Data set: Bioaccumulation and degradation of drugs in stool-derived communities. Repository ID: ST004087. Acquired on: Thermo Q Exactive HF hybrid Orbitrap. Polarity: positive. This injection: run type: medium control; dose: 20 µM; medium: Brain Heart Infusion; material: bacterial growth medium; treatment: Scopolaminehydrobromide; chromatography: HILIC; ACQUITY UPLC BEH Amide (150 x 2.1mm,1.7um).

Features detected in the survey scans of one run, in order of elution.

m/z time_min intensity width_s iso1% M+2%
222.113 1.66 4.3e6 6 14 -
118.065 1.66 2.8e6 28 10 -
136.090 1.66 1.8e6 2 - -
212.128 1.66 1.1e6 8 - -
199.189 1.66 1.1e6 31 - -
136.072 1.66 1.0e6 4 - -
340.169 1.66 9.2e5 3 - -
171.113 1.66 8.9e5 6 - -
136.035 1.66 8.8e5 2 - -
179.118 1.66 8.3e5 10 - -
115.087 1.66 8.0e5 5 - -
285.144 1.66 7.0e5 4 - -
267.170 1.66 6.8e5 7 - -
275.160 1.66 6.3e5 8 - -
158.093 1.66 6.0e5 4 - -
103.055 1.66 5.7e5 4 - -
536.308 1.66 4.8e5 6 - -
253.155 1.66 4.7e5 6 - -
111.020 1.66 4.2e5 16 - -
155.082 1.67 2.5e6 5 - -
241.062 1.67 1.2e6 3 - -
217.118 1.67 1.0e6 10 - -
113.108 1.67 8.8e5 7 - -
281.033 1.67 6.6e5 4 - -
99.056 1.67 5.6e5 4 - -
189.114 1.67 5.2e5 6 - -
457.266 1.67 5.0e5 9 - -
147.113 1.67 3.3e5 7 - -
60.045 1.68 4.2e6 2 - -
169.061 1.68 2.5e6 4 11 -
379.172 1.68 2.2e6 2 17 -
229.118 1.68 2.1e6 7 10 -
258.135 1.68 1.4e6 2 - -
245.077 1.68 9.9e5 3 - -
541.123 1.68 7.0e5 2 - -
216.102 1.68 4.6e5 4 - -
328.916 1.68 3.8e5 14 - -
247.129 1.68 3.4e5 3 - -
264.138 1.68 9.2e5 4 - -
175.119 1.68 5.7e5 6 - -
377.100 1.68 5.0e5 2 - -
415.198 1.68 3.8e5 5 - -
119.016 1.68 3.7e5 3 - -
211.090 1.68 3.5e5 6 - -
273.084 1.69 4.2e6 3 13 -
295.066 1.69 1.3e6 3 - -
175.002 1.69 1.1e6 4 - -
211.144 1.69 1.1e6 11 - -
128.082 1.69 1.0e6 4 - -
345.002 1.69 1.0e6 4 - -
215.102 1.69 8.1e5 6 - -
192.160 1.69 7.7e5 7 - -
340.023 1.69 5.8e5 4 - -
355.118 1.69 4.4e5 2 - -
386.028 1.69 3.7e5 3 - -
260.186 1.69 3.7e5 3 - -
543.066 1.69 3.7e5 2 - -
261.087 1.69 3.3e5 3 - -
278.114 1.70 2.6e6 4 22 -
113.035 1.70 2.0e6 3 - -
182.104 1.70 1.5e6 4 - -
114.066 1.70 1.5e6 1 - -
302.114 1.70 6.8e5 5 - -
322.126 1.70 4.3e5 2 - -
435.035 1.70 3.5e5 2 - -
138.043 1.70 2.8e6 4 - -
102.103 1.70 2.6e6 4 - -
118.123 1.70 1.5e6 6 - -
236.971 1.70 1.2e6 4 - -
170.093 1.70 9.9e5 4 - -
486.177 1.70 9.2e5 2 - -
225.160 1.70 8.4e5 6 - -
277.997 1.70 7.1e5 4 - -
210.135 1.70 6.2e5 2 - -
133.061 1.70 5.5e5 2 - -
297.146 1.70 5.2e5 2 - -
129.066 1.70 4.5e5 4 - -
324.228 1.70 3.4e5 4 - -
120.056 1.71 2.8e6 4 - -
144.081 1.71 2.2e6 4 - -
284.140 1.71 2.0e6 6 - -
100.112 1.71 2.0e6 5 - -
254.123 1.71 1.9e6 4 - -
213.123 1.71 1.4e6 9 - -
282.155 1.71 1.0e6 2 - -
458.062 1.71 9.2e5 2 - -
161.107 1.71 8.2e5 4 - -
237.097 1.71 7.0e5 2 - -
221.129 1.71 5.9e5 2 - -
290.139 1.71 5.7e5 2 - -
257.150 1.71 5.4e5 4 - -
95.049 1.71 5.1e5 3 - -
222.085 1.71 4.7e5 4 - -
451.161 1.71 4.1e5 2 - -
101.034 1.71 3.6e5 2 - -
111.056 1.72 3.1e6 14 - -
146.071 1.72 3.0e6 4 - -
368.029 1.72 2.5e6 6 18 -
229.097 1.72 1.1e6 5 - -
259.079 1.72 8.6e5 3 - -
163.060 1.72 6.9e5 2 - -
163.087 1.72 5.9e5 4 - -
156.138 1.72 5.5e5 7 - -
150.058 1.72 5.4e5 5 - -
566.093 1.72 5.4e5 2 - -
346.188 1.72 4.6e5 4 - -
152.071 1.72 4.2e5 4 - -
134.071 1.72 4.0e5 3 - -
113.071 1.72 3.7e5 3 - -
186.149 1.72 3.7e5 8 - -
188.092 1.72 3.6e5 14 - -
165.079 1.72 3.5e5 3 - -
67.026 1.72 3.8e6 4 - -
274.274 1.72 6.7e5 6 - -
178.073 1.72 3.4e5 4 - -
136.076 1.73 1.3e6 4 - -
589.120 1.73 1.1e6 4 - -
467.200 1.73 1.0e6 3 - -
350.156 1.73 7.4e5 3 - -
87.092 1.73 6.4e5 3 - -
319.162 1.73 6.1e5 3 - -
67.276 1.73 5.8e5 4 - -
283.201 1.73 3.6e5 3 - -
128.107 1.74 2.9e6 4 - -
160.108 1.74 2.3e6 4 - -
363.050 1.74 2.2e6 7 - -
296.033 1.74 9.5e5 5 - -
245.128 1.74 8.0e5 6 - -
144.113 1.74 7.5e5 5 - -
213.135 1.74 5.7e5 4 - -
146.093 1.74 4.5e5 3 - -
110.020 1.74 3.4e6 20 - -
213.087 1.74 1.2e6 3 - -
201.087 1.74 1.1e6 4 - -
313.162 1.74 1.0e6 4 - -
184.080 1.74 6.2e5 4 - -
67.277 1.74 5.4e5 3 - -
251.176 1.74 4.6e5 3 - -
534.103 1.74 4.0e5 1 - -
110.522 1.74 3.8e5 4 - -
522.103 1.75 1.9e6 3 - -
269.186 1.75 7.0e5 5 - -
417.213 1.75 5.4e5 5 - -
130.050 1.75 4.3e5 4 - -
230.144 1.75 3.0e6 3 - -
116.144 1.75 2.2e6 20 - -
635.162 1.75 6.9e5 2 - -
309.228 1.75 5.8e5 4 - -
193.064 1.75 4.8e5 5 - -
195.161 1.76 8.4e5 3 - -
130.159 1.76 5.1e5 12 - -
440.109 1.77 1.3e6 2 - -
213.991 1.77 8.5e5 4 - -
255.018 1.77 7.2e5 4 - -
212.074 1.77 3.6e5 8 - -
98.512 1.77 2.5e6 18 - -
113.726 1.77 1.7e6 2 - -
435.082 1.77 1.5e6 4 - -
327.050 1.77 1.1e6 3 - -
261.145 1.77 1.0e6 5 - -
197.140 1.77 5.5e5 2 - -
249.107 1.77 5.4e5 3 - -
136.048 1.78 1.3e6 4 - -
127.087 1.78 1.0e6 3 - -
60.081 1.79 1.2e6 2 - -
292.129 1.79 1.1e6 3 - -
202.123 1.79 8.6e5 7 - -
186.981 1.79 4.2e5 2 - -
89.042 1.79 4.4e6 3 - -
102.092 1.79 3.8e6 4 - -
106.069 1.79 3.1e6 2 - -
170.129 1.79 5.6e5 3 - -
247.119 1.80 8.9e5 4 - -
89.507 1.80 7.6e5 8 - -
246.170 1.80 5.8e5 3 - -
181.988 1.81 7.0e5 17 - -
312.192 1.81 2.1e6 3 - -
141.001 1.81 1.0e6 35 - -
328.916 1.81 7.6e5 5 - -
148.114 1.81 7.5e5 4 - -
104.405 1.82 3.1e6 4 - -
207.207 1.82 3.0e6 3 - -
103.811 1.82 2.9e6 4 28 -
81.034 1.82 2.9e6 3 - -
104.407 1.82 1.8e6 4 - -
103.808 1.82 1.7e6 3 36 -
158.027 1.82 1.5e6 29 - -
97.969 1.82 8.9e5 6 - -
164.057 1.82 8.2e5 4 - -
370.198 1.82 4.3e5 4 - -
60.081 1.83 1.9e6 3 - -
273.145 1.83 5.4e5 3 - -
289.012 1.83 5.2e5 2 - -
201.087 1.83 4.6e5 3 - -
112.087 1.83 9.8e5 3 - -
287.889 1.83 6.4e5 2 - -
251.176 1.84 1.7e6 3 - -
88.076 1.84 7.6e5 6 - -
330.039 1.84 4.4e5 2 - -
156.102 1.85 1.6e6 2 - -
187.087 1.85 7.7e5 2 - -
147.113 1.85 6.0e5 9 - -
247.108 1.85 4.8e5 6 - -
331.150 1.85 4.6e5 2 - -
72.081 1.85 4.5e6 4 - -
85.076 1.85 4.0e6 2 - -
285.160 1.85 1.2e6 3 - -
194.081 1.85 4.6e5 5 - -
427.255 1.85 3.4e5 3 - -
186.076 1.86 2.5e6 3 - -
214.119 1.86 2.1e6 3 - -
747.371 1.86 2.1e6 5 45 -
208.181 1.86 1.2e6 3 - -
390.176 1.86 9.0e5 3 - -
311.106 1.86 5.3e5 2 - -
212.103 1.86 4.9e5 7 - -
212.092 1.86 4.7e5 3 - -
235.144 1.86 4.3e5 5 - -
183.077 1.86 3.3e5 1 - -
156.077 1.87 4.3e6 2 - -
180.102 1.87 1.6e6 3 - -
272.128 1.87 6.3e5 2 - -
128.082 1.87 4.5e5 2 - -
89.507 1.87 4.3e5 4 - -
510.293 1.87 4.2e5 3 - -
252.171 1.87 3.6e5 3 - -
769.353 1.87 3.6e5 3 - -
230.102 1.87 3.7e6 5 - -
88.076 1.87 3.4e6 2 - -
158.093 1.87 1.7e6 3 - -
126.055 1.87 6.7e5 26 - -
487.277 1.87 6.1e5 4 - -
469.266 1.87 5.7e5 2 - -
170.092 1.87 5.3e5 3 - -
272.161 1.87 4.6e5 5 - -
129.066 1.87 4.5e5 6 - -
277.129 1.87 3.5e5 2 - -
609.361 1.87 3.4e5 3 - -
270.095 1.87 3.4e5 3 - -
153.102 1.88 4.4e6 11 9 -
197.129 1.88 3.8e6 3 9 -
90.055 1.88 3.7e6 4 5 -
151.075 1.88 2.5e6 2 - -
168.102 1.88 1.8e6 2 - -
182.081 1.88 1.0e6 5 - -
198.113 1.88 5.9e5 3 - -
267.171 1.88 5.1e5 3 - -
313.212 1.88 4.7e5 3 - -
92.037 1.88 4.4e5 14 - -
249.160 1.88 3.7e5 3 - -
60.045 1.89 3.6e6 6 - -
220.108 1.89 5.9e5 2 - -
270.189 1.89 4.8e5 6 - -
413.240 1.89 4.6e5 5 - -
181.097 1.89 3.8e5 4 - -
378.239 1.89 8.3e5 5 28 -
293.113 1.89 7.0e5 3 - -
328.187 1.89 4.4e5 3 - -
651.372 1.89 3.9e5 2 - -
90.055 1.90 4.4e6 12 - -
264.113 1.90 8.9e5 2 - -
261.123 1.90 8.7e5 3 - -
310.213 1.90 8.2e5 2 - -
398.240 1.90 7.8e5 4 - -
489.308 1.90 7.6e5 4 23 -
305.150 1.90 7.6e5 3 - -
104.071 1.90 7.2e5 16 - -
127.087 1.90 5.6e5 5 - -
219.113 1.90 5.2e5 7 - -
307.144 1.90 4.6e5 4 - -
372.225 1.90 4.5e5 3 - -
624.246 1.90 4.1e5 6 - -
158.154 1.90 3.7e5 14 - -
136.076 1.90 3.7e5 4 - -
354.166 1.90 3.6e5 5 - -
200.103 1.90 3.5e5 5 - -
331.198 1.90 3.4e5 5 - -
261.091 1.90 3.3e5 2 - -
377.043 1.90 3.3e5 3 - -
269.186 1.91 3.7e6 6 - -
505.230 1.91 2.1e6 3 33 -
275.103 1.91 1.1e6 3 - -
155.082 1.91 9.9e5 3 - -
271.144 1.91 9.7e5 3 - -
542.283 1.91 8.2e5 3 29 -
416.323 1.91 7.5e5 3 - -
568.298 1.91 6.6e5 4 34 -
590.283 1.91 6.4e5 3 - -
224.128 1.91 4.8e5 4 - -
372.213 1.91 4.3e5 4 - -
369.214 1.91 3.8e5 6 - -
237.160 1.91 1.3e6 4 - -
586.381 1.91 7.1e5 3 40 -
520.241 1.91 6.8e5 2 - -
113.071 1.91 6.0e5 3 - -
347.197 1.91 5.8e5 3 - -
324.129 1.91 5.7e5 4 - -
382.184 1.91 5.4e5 3 - -
140.107 1.91 5.0e5 3 - -
370.070 1.91 4.4e5 5 - -
180.113 1.91 3.9e5 4 - -
326.171 1.91 3.9e5 7 - -
232.154 1.92 2.2e6 3 10 -
120.081 1.92 2.2e6 6 10 -
507.282 1.92 1.7e6 3 37 -
324.203 1.92 1.7e6 3 14 -
479.212 1.92 1.3e6 4 28 -
501.271 1.92 1.1e6 2 - -
169.257 1.92 9.7e5 2 - -
270.145 1.92 9.4e5 5 - -
68.130 1.92 7.9e5 2 - -
455.323 1.92 7.5e5 4 30 -
274.176 1.92 6.9e5 5 - -
66.116 1.92 6.5e5 3 - -
511.149 1.92 5.8e5 3 - -
196.145 1.92 5.7e5 3 - -
312.130 1.92 5.4e5 3 - -
110.060 1.92 5.1e5 3 - -
266.187 1.92 4.9e5 5 - -
431.265 1.92 4.2e5 5 - -
581.366 1.92 3.5e5 3 - -
239.150 1.92 3.4e5 4 - -
153.041 1.93 1.8e6 3 - -
134.071 1.93 1.6e6 3 - -
324.064 1.93 1.3e6 5 16 -
329.043 1.93 9.1e5 5 - -
133.072 1.93 6.9e5 3 - -
230.116 1.93 4.5e5 4 - -
251.101 1.93 4.1e5 3 - -
84.126 1.93 3.8e5 2 - -
84.045 1.93 3.6e5 10 - -
365.182 1.94 3.4e6 3 17 -
206.085 1.94 1.8e6 3 - -
128.107 1.94 1.7e6 4 - -
427.219 1.94 1.6e6 4 25 -
231.134 1.94 1.0e6 9 - -
211.108 1.94 7.5e5 5 - -
203.049 1.94 6.7e5 5 - -
406.197 1.94 5.3e5 3 - -
275.139 1.94 5.2e5 4 - -
202.180 1.94 4.1e5 2 - -
188.139 1.94 3.9e5 3 - -
103.055 1.94 3.7e5 4 - -
449.201 1.94 3.4e5 3 - -
138.091 1.94 4.1e6 3 7 -
222.171 1.94 3.9e6 2 13 -
473.276 1.94 3.8e6 3 25 -
203.103 1.94 3.1e6 4 10 -
544.241 1.94 1.9e6 3 25 -
205.064 1.94 1.9e6 3 - -
190.107 1.94 1.9e6 7 10 18
264.134 1.94 1.6e6 6 15 -
479.262 1.94 1.1e6 3 - -
287.171 1.94 9.8e5 4 - -
366.202 1.94 8.8e5 2 - -
146.129 1.94 6.1e5 3 - -
141.066 1.94 5.4e5 5 - -
144.102 1.94 5.1e5 16 - -
322.188 1.94 4.8e5 2 - -
228.134 1.94 4.6e5 3 - -
100.112 1.94 4.4e5 9 - -
573.304 1.94 3.9e5 3 - -
269.132 1.94 3.9e5 3 - -
641.330 1.94 3.8e5 3 - -
360.213 1.94 3.6e5 6 - -
216.123 1.94 3.5e5 3 - -
302.171 1.94 3.5e5 6 - -
125.071 1.95 4.2e6 4 - -
303.170 1.95 2.1e6 6 19 -
221.103 1.95 1.5e6 3 - -
392.255 1.95 1.2e6 3 26 -
295.129 1.95 1.0e6 3 - -
115.087 1.95 6.2e5 4 - -
604.335 1.95 6.2e5 3 44 -
114.055 1.95 5.9e5 6 - -
230.186 1.95 5.7e5 3 - -
374.183 1.95 3.9e5 2 - -
225.085 1.95 3.8e5 4 - -
259.144 1.95 3.7e5 4 - -
265.118 1.95 3.7e5 6 - -
631.251 1.95 3.6e5 2 - -
330.182 1.95 3.4e5 3 - -
339.167 1.95 3.4e5 6 - -
338.183 1.95 3.3e5 3 - -
262.098 1.96 1.8e6 2 18 -
242.186 1.96 1.2e6 2 14 -
151.087 1.96 1.1e6 3 - -
248.140 1.96 5.4e5 4 - -
245.129 1.96 5.1e5 4 - -
428.250 1.96 4.3e5 2 - -
574.287 1.96 4.3e5 2 - -
248.161 1.96 4.2e5 3 - -
572.366 1.96 3.8e5 2 - -
342.181 1.96 3.7e5 6 - -
60.064 1.96 2.0e6 9 - -
172.108 1.96 2.0e6 2 - -
239.175 1.96 1.7e6 2 15 -
475.292 1.96 1.2e6 4 26 -
60.058 1.96 7.4e5 9 - -
193.097 1.96 4.9e5 3 - -
